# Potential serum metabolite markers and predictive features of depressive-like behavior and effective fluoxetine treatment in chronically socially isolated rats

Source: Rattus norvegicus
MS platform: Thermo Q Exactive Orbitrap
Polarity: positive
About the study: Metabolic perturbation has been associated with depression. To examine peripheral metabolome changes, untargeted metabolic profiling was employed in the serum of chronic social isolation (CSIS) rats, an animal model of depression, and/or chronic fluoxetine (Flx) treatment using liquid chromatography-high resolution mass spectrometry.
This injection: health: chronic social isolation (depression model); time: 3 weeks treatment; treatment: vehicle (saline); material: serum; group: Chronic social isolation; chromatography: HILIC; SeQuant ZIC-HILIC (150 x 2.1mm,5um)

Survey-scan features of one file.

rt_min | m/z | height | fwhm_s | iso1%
1.55 | 168.0651 | 9.5e4 | 26 | -
1.55 | 163.0862 | 8.7e4 | 23 | -
1.55 | 167.0811 | 8.1e4 | 30 | -
1.55 | 214.1068 | 6.2e4 | 20 | -
1.55 | 272.1480 | 5.1e4 | 20 | -
1.60 | 388.2528 | 1.1e6 | 13 | -
1.60 | 219.1123 | 1.1e6 | 13 | -
1.60 | 169.0967 | 7.6e5 | 13 | -
1.60 | 160.0753 | 6.0e5 | 10 | -
1.60 | 132.0652 | 5.1e5 | 10 | -
1.60 | 141.0655 | 3.4e5 | 16 | -
1.60 | 213.1228 | 2.7e5 | 13 | -
1.60 | 188.0700 | 1.8e5 | 10 | -
1.60 | 225.1228 | 1.7e5 | 13 | -
1.60 | 110.0598 | 1.7e5 | 16 | -
1.60 | 128.0703 | 1.6e5 | 20 | -
1.60 | 148.0753 | 1.5e5 | 10 | -
1.60 | 170.0807 | 1.4e5 | 16 | -
1.60 | 301.1172 | 9.4e4 | 20 | -
1.60 | 76.0392 | 6.3e4 | 20 | -
1.60 | 133.1049 | 5.8e4 | 40 | -
1.60 | 141.1132 | 4.5e4 | 26 | -
1.60 | 60.0809 | 2.7e4 | 30 | -
1.66 | 128.1067 | 2.4e5 | 20 | -
1.66 | 151.0863 | 2.3e5 | 13 | -
1.66 | 83.0396 | 6.5e4 | 20 | -
1.71 | 177.1018 | 1.4e6 | 13 | -
1.71 | 104.1067 | 9.6e5 | 26 | -
1.71 | 432.2792 | 6.9e5 | 10 | -
1.71 | 195.1124 | 5.3e5 | 16 | -
1.71 | 104.0704 | 3.9e5 | 13 | -
1.71 | 264.1142 | 2.3e5 | 16 | -
1.71 | 266.1113 | 8.4e4 | 13 | -
1.71 | 88.1118 | 6.6e4 | 30 | -
1.71 | 106.0524 | 5.3e4 | 33 | -
1.71 | 182.9849 | 4.1e4 | 33 | -
1.77 | 126.0183 | 1.2e6 | 13 | -
1.77 | 149.1071 | 2.9e5 | 13 | -
1.77 | 166.0483 | 1.2e5 | 13 | -
1.82 | 609.2104 | 5.0e5 | 13 | -
1.82 | 115.0538 | 3.6e5 | 19 | -
1.82 | 178.0892 | 2.7e5 | 13 | -
1.82 | 205.1329 | 2.7e5 | 20 | -
1.82 | 368.1246 | 1.3e5 | 13 | -
1.82 | 269.0946 | 1.2e5 | 20 | -
1.82 | 82.0416 | 4.9e4 | 40 | -
1.87 | 476.3050 | 4.4e5 | 13 | -
1.93 | 224.0980 | 9.3e5 | 13 | -
1.93 | 130.0647 | 5.8e5 | 13 | -
1.93 | 769.2081 | 5.2e5 | 13 | -
1.93 | 501.3493 | 4.5e5 | 13 | -
1.93 | 342.3352 | 3.9e5 | 13 | -
1.93 | 127.0500 | 2.8e5 | 19 | -
1.93 | 224.1174 | 2.5e5 | 23 | -
1.93 | 83.0519 | 1.1e5 | 59 | -
1.93 | 117.0736 | 4.4e4 | 17 | -
1.98 | 141.0097 | 9.7e5 | 16 | 9
1.98 | 89.0376 | 1.6e5 | 23 | -
1.98 | 226.0439 | 9.3e4 | 16 | -
1.98 | 125.0074 | 7.7e4 | 36 | -
1.98 | 82.0525 | 4.7e4 | 62 | -
2.04 | 126.0910 | 8.2e5 | 13 | -
2.04 | 408.2033 | 8.2e5 | 13 | -
2.04 | 154.0773 | 7.1e5 | 26 | -
2.04 | 447.1586 | 5.6e5 | 26 | -
2.04 | 221.1097 | 4.7e5 | 16 | -
2.04 | 152.0257 | 3.2e5 | 29 | -
2.04 | 224.1208 | 2.9e5 | 19 | -
2.04 | 224.0502 | 2.6e5 | 26 | -
2.04 | 224.0427 | 2.6e5 | 23 | -
2.04 | 224.0586 | 2.5e5 | 29 | -
2.04 | 179.0527 | 2.3e5 | 19 | -
2.04 | 410.2002 | 2.3e5 | 10 | -
2.04 | 224.1739 | 1.7e5 | 29 | -
2.04 | 143.0726 | 1.5e5 | 23 | -
2.04 | 115.0504 | 1.1e5 | 22 | -
2.04 | 224.1326 | 9.9e4 | 35 | -
2.04 | 83.0680 | 8.1e4 | 45 | -
2.04 | 102.0451 | 6.2e4 | 23 | -
2.09 | 128.0617 | 1.6e6 | 26 | 11
2.09 | 151.0305 | 1.5e6 | 23 | 12
2.09 | 248.0829 | 1.5e6 | 16 | 15
2.09 | 138.9942 | 1.2e6 | 23 | 5
2.09 | 153.0694 | 1.1e6 | 23 | 15
2.09 | 140.0258 | 1.1e6 | 23 | -
2.09 | 115.0538 | 9.3e5 | 23 | 11
2.09 | 129.0695 | 8.7e5 | 29 | 12
2.09 | 143.0852 | 6.4e5 | 23 | 18
2.09 | 168.0803 | 5.6e5 | 23 | -
2.09 | 116.0615 | 4.7e5 | 23 | -
2.09 | 142.0229 | 4.6e5 | 16 | -
2.09 | 144.0930 | 4.5e5 | 26 | -
2.09 | 172.0878 | 4.0e5 | 23 | -
2.09 | 520.3315 | 3.3e5 | 9 | -
2.09 | 130.0774 | 3.2e5 | 29 | -
2.09 | 209.0433 | 3.0e5 | 23 | -
2.09 | 209.0454 | 3.0e5 | 16 | -
2.09 | 178.0414 | 2.9e5 | 29 | -
2.09 | 152.0616 | 2.6e5 | 32 | -
2.09 | 144.0565 | 2.2e5 | 26 | -
2.09 | 182.0361 | 2.1e5 | 29 | -
2.09 | 226.1002 | 2.0e5 | 26 | -
2.09 | 171.0800 | 1.9e5 | 19 | -
2.09 | 137.0142 | 1.9e5 | 19 | -
2.09 | 114.0102 | 1.8e5 | 26 | -
2.09 | 77.0376 | 1.5e5 | 19 | -
2.09 | 142.0648 | 1.2e5 | 26 | -
2.09 | 154.0228 | 1.2e5 | 22 | -
2.09 | 127.0072 | 1.1e5 | 23 | -
2.09 | 284.3302 | 1.1e5 | 65 | -
2.09 | 67.0541 | 1.1e5 | 23 | -
2.09 | 542.8232 | 1.1e5 | 32 | -
2.09 | 223.0749 | 1.0e5 | 22 | -
2.09 | 70.0651 | 9.4e4 | 78 | -
2.09 | 89.0382 | 8.9e4 | 23 | -
2.09 | 63.0220 | 8.6e4 | 26 | -
2.09 | 65.0376 | 8.4e4 | 26 | -
2.09 | 106.0649 | 7.7e4 | 16 | -
2.14 | 151.0611 | 1.2e6 | 13 | -
2.14 | 224.1013 | 6.5e5 | 26 | -
2.14 | 207.0649 | 5.7e5 | 29 | -
2.14 | 227.0778 | 5.6e5 | 26 | -
2.14 | 83.0576 | 5.4e5 | 49 | -
2.14 | 224.0635 | 4.6e5 | 29 | 21
2.14 | 118.0648 | 3.7e5 | 29 | -
2.14 | 170.0808 | 2.3e5 | 13 | -
2.14 | 138.0096 | 1.7e5 | 26 | -
2.14 | 167.0385 | 1.3e5 | 29 | -
2.14 | 127.0534 | 1.0e5 | 22 | -
2.14 | 98.9992 | 9.4e4 | 26 | -
2.14 | 163.0254 | 8.0e4 | 32 | -
2.14 | 184.0333 | 7.7e4 | 32 | -
2.14 | 67.0533 | 7.5e4 | 29 | -
2.14 | 143.0808 | 6.6e4 | 22 | -
2.14 | 116.0072 | 6.5e4 | 23 | -
2.20 | 449.1553 | 4.3e5 | 26 | -
2.20 | 534.1448 | 3.1e5 | 10 | -
2.20 | 207.0698 | 2.8e5 | 29 | -
2.20 | 101.0374 | 1.6e5 | 29 | -
2.20 | 224.1112 | 1.6e5 | 29 | -
2.20 | 448.1623 | 1.5e5 | 22 | -
2.20 | 145.0966 | 9.3e4 | 29 | -
2.30 | 750.1444 | 2.6e5 | 10 | -
2.30 | 141.1019 | 1.2e5 | 32 | -
2.36 | 239.1481 | 1.6e5 | 13 | -
2.36 | 256.1748 | 1.1e5 | 13 | -
2.36 | 160.0965 | 7.8e4 | 13 | -
2.36 | 158.0961 | 2.9e4 | 33 | -
2.41 | 104.1068 | 1.5e6 | 16 | 6
2.41 | 61.0398 | 5.3e5 | 13 | -
2.41 | 74.0963 | 4.4e5 | 106 | -
2.41 | 125.0707 | 2.1e5 | 13 | -
2.41 | 110.0597 | 1.9e5 | 13 | -
2.41 | 231.1333 | 1.5e5 | 13 | -
2.41 | 137.0595 | 9.6e4 | 10 | -
2.41 | 147.0914 | 9.4e4 | 20 | -
2.41 | 144.1016 | 5.4e4 | 40 | -
2.41 | 309.0989 | 4.8e4 | 30 | -
2.41 | 60.0809 | 2.6e4 | 27 | -
2.47 | 116.0704 | 1.0e6 | 17 | 7
2.47 | 217.1179 | 3.9e5 | 13 | -
2.47 | 261.1437 | 2.0e5 | 17 | -
2.47 | 440.1934 | 2.0e5 | 13 | -
2.47 | 351.0157 | 1.8e5 | 13 | -
2.47 | 146.0809 | 1.7e5 | 17 | -
2.47 | 223.1438 | 1.1e5 | 13 | -
2.47 | 195.0761 | 1.0e5 | 13 | -
2.47 | 484.2200 | 9.8e4 | 10 | -
2.47 | 241.1539 | 7.0e4 | 16 | -
2.47 | 158.0809 | 5.1e4 | 16 | -
2.47 | 209.0916 | 4.6e4 | 23 | -
2.47 | 141.1132 | 4.5e4 | 30 | -
2.47 | 108.0806 | 3.9e4 | 26 | -
2.47 | 389.1357 | 3.3e4 | 26 | -
2.47 | 876.5549 | 3.3e4 | 30 | 55
2.47 | 89.0424 | 2.7e4 | 26 | -
2.47 | 83.0405 | 2.6e4 | 23 | -
2.47 | 172.0964 | 2.4e4 | 13 | -
2.47 | 256.2627 | 1.9e4 | 13 | -
2.52 | 475.3339 | 8.0e5 | 13 | -
2.52 | 190.0165 | 7.8e5 | 10 | -
2.52 | 386.1353 | 5.0e5 | 39 | 22
2.52 | 281.1487 | 3.6e5 | 13 | -
2.52 | 96.0442 | 2.0e5 | 13 | -
2.52 | 167.0733 | 1.8e5 | 17 | -
2.52 | 264.1434 | 1.5e5 | 26 | -
2.52 | 287.2110 | 1.4e5 | 13 | -
2.52 | 198.0757 | 1.1e5 | 36 | -
2.52 | 510.2683 | 1.1e5 | 13 | -
2.52 | 202.1069 | 9.0e4 | 20 | -
2.52 | 627.5324 | 8.1e4 | 33 | -
2.52 | 236.0583 | 6.5e4 | 26 | -
2.52 | 126.0547 | 5.3e4 | 26 | -
2.52 | 100.0391 | 4.2e4 | 36 | -
2.52 | 390.1491 | 4.0e4 | 13 | -
2.52 | 169.0968 | 3.7e4 | 17 | -
2.52 | 151.0962 | 3.7e4 | 26 | -
2.52 | 217.0968 | 3.1e4 | 20 | -
2.52 | 368.1245 | 3.1e4 | 20 | -
2.52 | 168.1016 | 3.0e4 | 33 | -
